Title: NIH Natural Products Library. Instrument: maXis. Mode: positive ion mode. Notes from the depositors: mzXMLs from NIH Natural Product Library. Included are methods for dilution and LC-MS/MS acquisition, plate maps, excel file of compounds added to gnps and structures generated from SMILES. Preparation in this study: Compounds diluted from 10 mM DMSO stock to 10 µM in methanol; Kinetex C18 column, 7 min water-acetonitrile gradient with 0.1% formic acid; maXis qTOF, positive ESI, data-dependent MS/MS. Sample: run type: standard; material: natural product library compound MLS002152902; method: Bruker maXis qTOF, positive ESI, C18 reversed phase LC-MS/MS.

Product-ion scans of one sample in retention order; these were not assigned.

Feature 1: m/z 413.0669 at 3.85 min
199.0758, 6
227.0713, 100
228.0736, 16
241.0865, 17
268.0967, 16
269.0818, 33
270.0839, 4
326.1393, 45
327.1417, 9

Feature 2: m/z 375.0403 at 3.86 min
118.0191, 67
126.9742, 55
161.9574, 41
222.0727, 100
233.8848, 65
246.1777, 9
277.7946, 69
292.8374, 60
342.0587, 64
371.9597, 17

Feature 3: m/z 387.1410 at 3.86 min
115.0777, 10
163.0280, 14
176.0741, 18
178.1243, 20
205.1318, 100
205.2064, 4
206.1312, 18
206.8118, 6
207.1812, 8
208.8202, 8
224.1448, 12
249.1878, 16
290.7974, 5
334.9294, 12
346.8866, 20
355.0259, 16
375.9972, 18

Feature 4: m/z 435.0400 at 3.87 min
160.0079, 61
186.0273, 57
190.1928, 34
191.0336, 58
194.1048, 40
196.0339, 51
203.0425, 38
239.0632, 100
248.0768, 34
263.1322, 82
273.0416, 21
278.9934, 34
285.0765, 36
291.0613, 51
292.0613, 29
309.0565, 45
311.0752, 58
326.1656, 61
348.1221, 40
369.2279, 29
375.1795, 29
391.1949, 52
393.1617, 39
414.1895, 56
426.1466, 6
432.0876, 31
432.7995, 69
435.0424, 27

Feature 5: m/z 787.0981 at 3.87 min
291.0619, 5
375.1675, 86
376.1681, 19
377.1738, 5
435.1889, 100
436.1900, 32
437.1960, 4

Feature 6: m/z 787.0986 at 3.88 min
291.0628, 4
375.1684, 91
376.1709, 25
435.1867, 100
436.1912, 33
437.1989, 5

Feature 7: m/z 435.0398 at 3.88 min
101.9557, 100
102.0662, 68
106.8482, 37
160.0066, 53
162.9696, 60
174.0701, 85
185.0865, 60
189.9239, 42
219.0195, 32
227.0474, 52
230.0201, 35
235.0794, 77
245.0548, 57
257.1679, 43
259.8495, 68
269.7170, 23
279.2993, 72
291.0452, 68
291.0928, 78
293.1576, 65
307.7075, 77
333.9721, 87
349.8286, 17
354.4111, 53
361.1270, 48
361.8005, 23
375.1627, 95
375.1910, 33
376.1786, 52
386.1334, 83
391.1320, 80
393.2130, 30
411.1491, 63
412.4172, 40
414.5014, 25
428.3434, 67

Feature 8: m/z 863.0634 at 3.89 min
134.1000, 41
173.0554, 32
217.0769, 28
301.2791, 30
344.8915, 22
363.1684, 24
375.1702, 91
376.1670, 52
377.1713, 9
382.8318, 21
383.9503, 16
384.1375, 19
392.2743, 17
413.1896, 22
414.1975, 22
416.1603, 18
446.8486, 19
447.6820, 30
451.1622, 100
452.1559, 26
452.5040, 7
453.1562, 36
454.1270, 20
454.1821, 31
457.3008, 7
474.1715, 20
514.1501, 23
532.8654, 24
598.1039, 12
756.1171, 16
785.3618, 3
791.3579, 18
816.9067, 14

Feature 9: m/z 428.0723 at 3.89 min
132.0795, 19
134.0516, 21
157.8327, 16
177.1162, 17
178.9698, 9
191.0364, 23
214.8219, 6
227.0698, 100
228.0706, 19
229.8420, 13
241.0892, 20
242.0853, 16
248.0580, 21
253.0893, 10
255.1138, 16
268.0939, 18
269.0766, 18
270.0767, 17
270.0996, 14
282.1069, 17
283.0906, 15
300.9268, 19
326.1390, 62
327.1404, 9
330.9999, 13
341.0251, 20
358.8801, 15
387.0765, 15

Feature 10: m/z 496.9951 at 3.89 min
107.0457, 27
128.0034, 39
144.0359, 100
197.0356, 33
201.1017, 38
245.0610, 37
256.1093, 45
268.0982, 45
269.0898, 93
270.0865, 41
288.7984, 40
299.0378, 54
301.9462, 38
307.0549, 47
326.1512, 50
327.0685, 30
331.2281, 30
335.0788, 29
341.2346, 39
348.1295, 32
357.0876, 34
357.2155, 62
375.1447, 42
375.1756, 40
382.0845, 36
391.1320, 43
398.1935, 29
413.2017, 40
425.1324, 51
427.1579, 48
435.1961, 65
436.1930, 53
437.1371, 36
441.1284, 59
451.1483, 93
452.1569, 43

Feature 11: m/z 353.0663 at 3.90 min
121.0654, 37
122.0684, 5
135.0811, 3
148.0760, 55
149.0784, 6
160.0762, 4
191.1176, 100
192.1205, 12

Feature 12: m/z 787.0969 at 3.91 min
291.0634, 5
375.1686, 94
376.1716, 33
377.1714, 3
435.1878, 100
436.1918, 30
437.1930, 6

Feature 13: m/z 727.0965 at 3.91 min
176.9361, 3
187.9869, 3
240.0273, 3
252.0233, 4
258.9551, 4
311.0857, 3
320.2510, 3
324.8585, 4
346.9792, 3
349.0213, 3
361.8610, 4
375.1677, 100
375.6730, 3
376.0636, 4
376.1699, 16
377.1711, 16
486.8932, 4
505.1773, 3
525.1110, 4
542.7935, 3
565.0895, 3
627.7796, 3
664.0588, 3

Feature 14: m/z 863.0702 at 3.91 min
178.7915, 35
256.1030, 30
310.0089, 24
342.8394, 33
348.1183, 29
349.1241, 51
375.1685, 100
376.1631, 41
377.1635, 29
380.1874, 21
431.2026, 44
434.2083, 19
436.1930, 29
448.1706, 29
451.1487, 46
451.1764, 51
451.2263, 24
452.1586, 63
452.8004, 37
453.1435, 21
455.1496, 42
461.2289, 26
494.8923, 44
562.0137, 23
566.9930, 23
583.8504, 28
609.0517, 48
641.1093, 30
645.6881, 31
665.7986, 29
669.9905, 23
680.6605, 39
704.7079, 40
728.0447, 40
775.1934, 26
847.4265, 27

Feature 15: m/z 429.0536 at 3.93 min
98.0115, 10
108.9611, 19
115.0500, 13
116.0577, 11
119.0897, 10
121.0643, 21
132.0750, 7
153.0660, 7
155.0868, 8
165.0777, 13
170.0940, 15
185.0948, 10
199.0804, 8
215.1197, 8
217.9018, 15
223.1002, 17
226.0620, 11
227.0671, 92
228.0695, 17
230.0504, 11
230.0866, 15
231.8621, 11
232.9058, 14
238.2915, 12
241.0833, 22
242.0916, 11
253.9292, 17
268.0997, 25
269.0827, 11
270.0866, 23
271.0819, 11
313.7172, 9
321.2243, 12
326.1385, 100
327.1422, 42
328.1529, 9

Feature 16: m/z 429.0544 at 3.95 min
117.0547, 16
121.0678, 28
130.0676, 23
131.0637, 21
132.0821, 53
149.1225, 10
177.1084, 17
181.8947, 31
183.0803, 27
188.0662, 15
198.0848, 17
199.0748, 23
215.1168, 20
216.1163, 22
225.2129, 6
227.0698, 99
229.7486, 10
241.0766, 27
242.0824, 27
252.8963, 26
263.1163, 13
264.1115, 21
268.0977, 48
269.0835, 23
270.0739, 14
288.3354, 31
326.1413, 100
327.1425, 20
328.8745, 12
331.1957, 8
342.0074, 29
372.1404, 29
380.0994, 5
409.1461, 18

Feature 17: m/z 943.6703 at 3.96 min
163.0027, 32
204.0620, 35
287.1235, 22
329.9835, 39
362.2931, 44
375.0795, 22
375.1691, 100
376.1647, 56
376.2174, 48
377.1710, 12
379.7347, 15
411.4601, 6
427.1047, 23
454.1315, 21
454.1612, 24
455.0439, 49
460.1272, 22
485.1430, 14
517.0247, 29
564.1028, 29
594.2362, 32
596.7860, 32
630.6657, 26
678.9227, 9
694.6691, 18
733.6733, 31
737.8302, 13
757.7658, 23
796.7144, 21
834.9588, 23
879.4095, 22
920.8893, 32

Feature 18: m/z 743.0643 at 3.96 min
133.0833, 14
213.1044, 20
236.7548, 17
337.1479, 20
345.9904, 17
355.7990, 12
373.9240, 19
375.1689, 51
376.1588, 24
376.8933, 8
378.2507, 14
378.7038, 13
391.1414, 100
392.1510, 39
393.1300, 13
394.8726, 16
395.1891, 13
422.8336, 14
437.0126, 18
438.2075, 15
455.8211, 7
513.0544, 18
524.7558, 6
524.8561, 11
551.2893, 14
551.4155, 7
588.2161, 6
590.1871, 15
591.7354, 13
607.1038, 22
608.7182, 14
654.1976, 14
656.2202, 14
668.2407, 14
693.2744, 14

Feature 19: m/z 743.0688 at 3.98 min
168.9459, 5
174.0228, 10
278.0467, 9
284.9353, 12
313.8580, 9
328.4015, 11
359.3439, 14
373.0506, 10
375.1648, 41
376.1585, 8
376.1723, 7
376.1877, 11
376.8543, 13
378.9785, 14
389.1466, 9
390.2900, 7
390.8397, 8
391.1404, 100
391.2106, 8
391.3169, 5
391.4744, 6
392.1447, 41
393.1378, 10
393.2129, 8
394.1449, 10
395.2520, 8
409.1497, 11
444.0803, 7
454.1353, 17
462.9274, 12
480.8080, 10
504.8284, 12
550.8449, 18
620.0888, 5
676.3730, 9
739.9395, 10

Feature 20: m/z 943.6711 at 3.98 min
184.8970, 20
230.8145, 5
241.9274, 42
249.2694, 23
278.8836, 35
285.1739, 29
335.9974, 36
348.8614, 24
375.1671, 100
376.1729, 28
377.1789, 32
377.6700, 21
391.1397, 37
403.1253, 17
422.8864, 30
454.1293, 34
472.2275, 9
512.0807, 19
526.2472, 35
530.9741, 10
536.3304, 13
561.1082, 26
588.1045, 21
590.1044, 47
593.1930, 42
596.2751, 22
616.8023, 40
645.0965, 20
668.9657, 16
723.0428, 19
724.4296, 12
734.9455, 21
746.7332, 26
804.0109, 25
806.9990, 28
928.0533, 19

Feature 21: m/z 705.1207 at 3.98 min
114.0084, 4
134.8732, 3
148.0721, 7
160.9938, 4
174.1016, 3
191.1178, 22
192.1181, 5
242.0945, 4
349.9179, 3
353.1856, 100
354.1887, 26
355.1944, 6
391.1437, 4
419.0357, 3
513.1171, 4
548.9874, 4
588.6215, 4

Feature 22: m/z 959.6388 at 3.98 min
215.8470, 31
370.9355, 15
375.1651, 100
375.8080, 27
375.8968, 20
376.1703, 66
376.1760, 31
376.8350, 23
391.1476, 26
410.8423, 26
454.9755, 26
457.1176, 28
461.3999, 14
504.7926, 35
539.1041, 44
559.8359, 24
560.0997, 36
565.6810, 17
607.3533, 12
616.0759, 29
633.2368, 17
659.8649, 24
699.9977, 43
751.9962, 32
835.0673, 26
849.2930, 50
953.9697, 29

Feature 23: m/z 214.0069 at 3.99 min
120.8860, 46
121.0638, 79
131.0020, 51
159.1004, 53
160.0076, 50
160.1439, 13
161.0060, 100
161.9093, 12
161.9776, 17
167.0653, 57
171.0114, 61
178.0185, 98
179.0204, 39
179.2255, 11
182.9805, 35
184.0049, 43
188.0005, 42
189.0034, 30
192.9640, 39
196.0266, 82
196.0715, 46
198.2399, 15
202.0180, 46
203.0198, 39
205.0809, 63

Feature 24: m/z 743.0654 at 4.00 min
189.1811, 10
241.8528, 6
264.2501, 11
292.8540, 10
292.9051, 9
352.4313, 10
366.8944, 7
374.8591, 10
375.1670, 24
376.1241, 3
376.1665, 15
379.1485, 15
388.1653, 7
389.1737, 10
390.7615, 9
391.1409, 100
392.1420, 37
392.7903, 5
393.1407, 36
396.9231, 3
403.8085, 6
406.7253, 5
454.1264, 4
455.1576, 4
478.1273, 8
481.5103, 10
486.2517, 8
523.9754, 7
531.8223, 6
535.8184, 7
549.0427, 10
552.1343, 10
578.8973, 6
671.0051, 8

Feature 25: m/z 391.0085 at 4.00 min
101.9495, 29
149.0201, 30
171.0138, 36
186.0026, 44
200.0641, 48
214.9208, 13
267.0626, 38
307.2359, 46
311.9741, 28
318.8915, 42
389.1383, 17
389.2494, 100
389.3465, 32

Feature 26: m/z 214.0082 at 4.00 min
106.0410, 28
121.0665, 100
128.0595, 43
143.0033, 24
158.0526, 35
160.0083, 73
160.0455, 4
161.0542, 40
178.0182, 27
179.0149, 37
183.0880, 15
186.0244, 21
196.0287, 75
196.0727, 38
196.1229, 15
198.0760, 22
205.0893, 35

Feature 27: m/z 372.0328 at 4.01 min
121.0622, 100
145.8495, 41
148.0717, 50
161.1351, 50
195.2292, 55
199.0688, 54
200.9462, 68
213.0837, 45
214.0819, 80
225.0273, 64
232.9722, 56
239.0813, 56
247.0669, 60
257.3080, 35
271.0749, 56
282.3540, 28
300.0536, 45
305.8525, 49
307.0929, 40
311.8721, 55
353.0930, 40
360.1567, 59
368.3866, 40

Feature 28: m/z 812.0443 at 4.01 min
134.9979, 17
189.0634, 22
222.1584, 19
272.9393, 14
297.8615, 20
301.0887, 9
330.0949, 17
357.0684, 13
375.1666, 100
376.1695, 59
377.1769, 15
379.2299, 8
380.2499, 6
391.1354, 13
398.1255, 12
435.1913, 7
452.0251, 12
457.2491, 14
459.1449, 10
460.1461, 20
461.2284, 13
477.3268, 11
506.7167, 20
554.7938, 15
560.8577, 10
565.2308, 14
571.5606, 14
581.9085, 23
640.4435, 7
644.9442, 13
653.8502, 14
665.1971, 14
749.7103, 19
753.0054, 11
777.0112, 14
778.6320, 18

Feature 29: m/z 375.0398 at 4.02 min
98.1336, 27
115.0520, 37
116.9598, 54
135.0628, 31
142.0696, 27
153.0585, 39
156.8814, 46
181.9884, 51
189.9293, 37
190.0144, 47
196.8875, 73
198.9258, 36
201.9436, 28
202.0228, 45
205.0714, 100
209.0704, 43
211.0811, 32
214.0845, 41
223.0674, 27
229.0671, 37
235.7940, 60
247.0746, 48
258.9134, 35
261.2469, 37
277.0983, 34
279.2293, 62
286.3177, 45
305.3414, 44
310.1035, 32
322.2951, 44
335.2244, 40
367.6996, 31
372.6624, 31

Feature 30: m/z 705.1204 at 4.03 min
97.9838, 35
189.0526, 5
191.1161, 37
286.9006, 41
353.1827, 100
354.1900, 12
357.1026, 37
358.3410, 19
375.1559, 31
375.1692, 76
376.1900, 39
391.1358, 26
404.7854, 33
427.0919, 22
435.1668, 36
451.0275, 33
481.1440, 24
514.8994, 39
547.8035, 43
566.7513, 25
668.1835, 38
691.7182, 39

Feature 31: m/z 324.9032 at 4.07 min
115.0437, 28
134.9956, 39
135.1205, 27
140.0414, 34
141.0513, 24
156.9509, 32
180.1084, 34
181.9615, 25
227.8396, 17
230.0048, 25
243.0853, 100
243.9218, 26
244.0942, 66
245.1024, 27
258.9389, 18
276.0870, 26
277.0948, 22
281.9864, 4
323.0180, 93

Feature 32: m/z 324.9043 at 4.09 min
115.0520, 20
120.0798, 25
131.9056, 23
132.9294, 24
135.1205, 22
140.0461, 17
154.9900, 16
167.0575, 22
186.0000, 16
207.0064, 29
217.9838, 24
223.9480, 29
240.8944, 26
242.0789, 21
243.0920, 100
244.0974, 29
245.0995, 20
246.1088, 15
299.0307, 21
323.0185, 38
323.1173, 10
323.1531, 12

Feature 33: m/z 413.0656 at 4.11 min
100.0713, 10
128.1069, 18
131.0795, 11
132.0749, 10
146.0829, 9
155.0148, 10
162.9822, 11
164.9216, 10
174.8218, 11
199.0775, 12
225.7805, 11
227.0706, 74
228.0723, 26
234.0823, 20
240.0858, 9
240.9964, 9
241.0854, 24
242.0945, 9
268.0945, 18
269.0786, 42
270.0853, 19
277.1064, 10
288.9675, 12
289.9562, 10
297.1178, 32
297.9477, 9
305.8946, 9
310.1490, 10
320.1355, 24
321.0243, 9
323.2176, 13
324.8046, 10
326.0127, 15
326.1397, 100
327.1360, 18
365.1394, 11

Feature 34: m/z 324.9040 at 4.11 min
113.0667, 35
115.0520, 18
140.0438, 24
153.9221, 20
166.0455, 20
167.0524, 40
167.0781, 35
167.0961, 11
181.0205, 20
193.8857, 19
195.2015, 25
207.9984, 19
242.8197, 19
243.0923, 100
243.2541, 12
244.0990, 80
244.1302, 16
244.1582, 4
244.2857, 10
245.0964, 30
245.8529, 5
246.1713, 9
249.9391, 6
259.2113, 10
276.8995, 8
323.0156, 90
323.3500, 8

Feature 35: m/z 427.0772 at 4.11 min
100.9973, 40
124.0798, 43
130.0652, 19
166.0917, 31
186.0110, 31
199.0746, 29
201.9492, 31
220.0604, 26
220.9707, 34
221.0032, 43
227.0729, 61
227.1403, 15
234.9542, 39
241.0816, 100
241.7880, 22
255.1034, 39
268.0949, 24
269.0823, 37
270.0718, 40
270.1911, 39
276.0986, 33
282.1068, 34
282.8461, 17
283.0905, 21
284.9688, 31
285.0999, 16
287.8104, 24
307.2188, 32
320.2082, 15
326.0181, 19
326.1310, 35
340.1520, 29
342.1506, 41
357.0198, 20
359.2495, 43
370.8779, 43

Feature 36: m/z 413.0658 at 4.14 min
126.0854, 26
128.1047, 27
145.0960, 23
151.9109, 25
152.0777, 22
173.0162, 25
185.8428, 28
189.0226, 32
191.0419, 29
194.1354, 34
199.0776, 29
209.0476, 23
219.0697, 22
227.0716, 96
228.0142, 32
228.0731, 31
234.0740, 35
236.1335, 24
238.1072, 36
240.1045, 24
241.0882, 30
246.8496, 22
247.9484, 42
266.0492, 25
268.0979, 34
269.0814, 67
270.0720, 25
297.1308, 47
298.1197, 39
313.0547, 41
326.1393, 100
326.6548, 36
327.1425, 28
365.1640, 28
369.3925, 34
377.9952, 31

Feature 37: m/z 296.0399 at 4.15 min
117.0719, 35
140.0510, 25
141.0964, 5
160.9964, 21
166.0482, 29
167.0742, 42
181.0367, 33
185.0714, 100
212.0800, 31
215.2014, 22
275.0383, 7

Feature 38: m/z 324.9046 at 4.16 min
98.9833, 10
107.0869, 11
115.0540, 13
116.0576, 10
129.1272, 13
140.0510, 17
141.0561, 15
142.0554, 12
157.0760, 14
166.0508, 14
167.0608, 25
173.1732, 7
189.0664, 10
204.8987, 17
209.1598, 10
241.9336, 15
242.0977, 15
242.8911, 14
243.0932, 100
243.1425, 14
244.0959, 46
245.0948, 9
246.0497, 15
276.0944, 25
277.0911, 13
281.0583, 15
287.1773, 8
296.0031, 10
297.0073, 9
305.9197, 8
320.7108, 11
323.0174, 81

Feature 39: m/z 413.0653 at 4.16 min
105.1352, 12
112.0807, 15
128.1160, 16
130.0652, 11
132.0795, 10
145.0960, 10
157.0161, 10
179.0178, 12
179.2149, 18
199.0831, 10
205.1580, 16
213.0500, 11
222.9515, 12
227.0733, 100
228.0771, 17
232.0621, 13
234.0766, 14
241.0875, 21
242.0915, 12
249.1093, 10
268.0396, 14
268.0983, 12
269.0827, 17
270.0757, 19
277.1077, 15
284.1129, 15
286.2505, 10
296.7432, 11
297.1205, 14
313.1991, 12
320.1386, 40
326.1387, 32
327.1387, 16
328.1348, 12
369.6717, 13
370.6826, 12

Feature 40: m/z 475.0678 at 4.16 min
128.1093, 15
156.0624, 15
166.1226, 13
201.7853, 17
239.0540, 19
245.0891, 18
249.0936, 18
257.0530, 16
259.0885, 21
269.1323, 19
271.7343, 14
272.0943, 18
273.0927, 13
279.1197, 17
285.1303, 21
288.0884, 15
296.8015, 13
303.1080, 40
304.1069, 14
304.1263, 26
305.1294, 13
321.0067, 16
321.1204, 51
321.1600, 14
331.0992, 13
332.0944, 15
344.1121, 14
345.1984, 17
349.1155, 31
350.1228, 24
360.1350, 34
366.9941, 15
387.6602, 21
388.1612, 100
389.1599, 23
413.2503, 16
